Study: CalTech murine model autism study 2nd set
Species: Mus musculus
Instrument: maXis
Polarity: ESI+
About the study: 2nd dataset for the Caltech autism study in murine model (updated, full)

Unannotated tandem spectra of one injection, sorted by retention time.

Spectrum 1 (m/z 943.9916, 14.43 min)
+++ (25-100%) | 943.992
++ (5-25%) | 590.664	747.778	772.239	670.696	229.916	759.325	154.077	321.249	735.327	745.785	835.038	596.744	800.480	584.696	815.730	887.837	497.663	808.705	849.789	670.808	687.791	830.075	741.793	692.685	757.780	779.732	596.668	735.968	820.564	820.688
+ (0-5%) | 644.266	824.424	922.001

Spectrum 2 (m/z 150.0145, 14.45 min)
+++ (25-100%) | 150.011	147.040	132.104	82.018	104.008	124.027	92.952	127.993
++ (5-25%) | 119.017	122.019	131.973	126.974	128.952	127.043	132.002

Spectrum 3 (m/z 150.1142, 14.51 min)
+++ (25-100%) | 150.115	122.018	132.004	139.012	130.998
++ (5-25%) | 129.020	124.029	117.016	114.093	134.119	144.985	126.076	106.025

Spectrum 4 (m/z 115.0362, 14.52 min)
+++ (25-100%) | 115.035	108.955
++ (5-25%) | 100.945	79.016	110.968	88.025	97.029	100.992	90.947	93.022

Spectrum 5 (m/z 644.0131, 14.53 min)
+++ (25-100%) | 644.012
++ (5-25%) | 451.663	344.387	362.729	83.024	474.863	520.879	527.330	429.848	527.006	498.315	486.424	560.331	530.322	269.868	474.371	123.057	394.987	461.121	502.730	552.885	358.377	510.762	599.966	298.975	409.302	418.978	596.266	600.606	430.814	505.308
+ (0-5%) | 224.903	242.981	528.577

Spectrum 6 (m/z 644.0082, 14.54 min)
+++ (25-100%) | 644.012
++ (5-25%) | 450.419	440.404	577.903	212.908	433.896	245.033	595.890	316.874	210.875	383.322	565.511	116.064	456.912	365.818	304.861	344.813	355.339	451.298	454.314	500.867	421.746	545.878

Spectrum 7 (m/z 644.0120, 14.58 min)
+++ (25-100%) | 644.009
++ (5-25%) | 526.506	544.527	334.394	433.923	358.342	405.500	481.393	260.998	439.818	607.287	418.356	450.381	542.759	209.015	442.894	167.022	366.844	508.985	405.353	342.799	467.927	484.926	583.212	604.326	251.947	485.890
+ (0-5%) | 399.379	460.080	470.879	512.767	621.805	368.328	374.361	375.139	528.918

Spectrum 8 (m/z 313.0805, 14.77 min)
+++ (25-100%) | 149.061	239.049
++ (5-25%) | 223.984	232.011	311.131	159.026	228.840	305.357	195.025	277.160	146.965	261.011	311.063	285.022	149.015	221.036	277.013	306.880	140.068	182.950	304.886	166.976
+ (0-5%) | 311.261	131.987

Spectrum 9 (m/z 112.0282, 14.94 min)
+++ (25-100%) | 112.029
++ (5-25%) | 93.019	90.015	88.998	90.102	107.015
+ (0-5%) | 98.975

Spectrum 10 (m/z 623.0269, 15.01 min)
+++ (25-100%) | 623.032	245.937	287.948	285.948	331.951	267.940	289.942	329.959	393.967	455.986	413.979	243.943	247.938	164.959	475.999
++ (5-25%) | 349.964	191.960	333.961	269.937	351.966	454.013	542.466	232.924	290.909	311.949	229.917	350.945	244.928	184.967	247.997	264.935	477.989	184.051	286.940	186.968	312.940
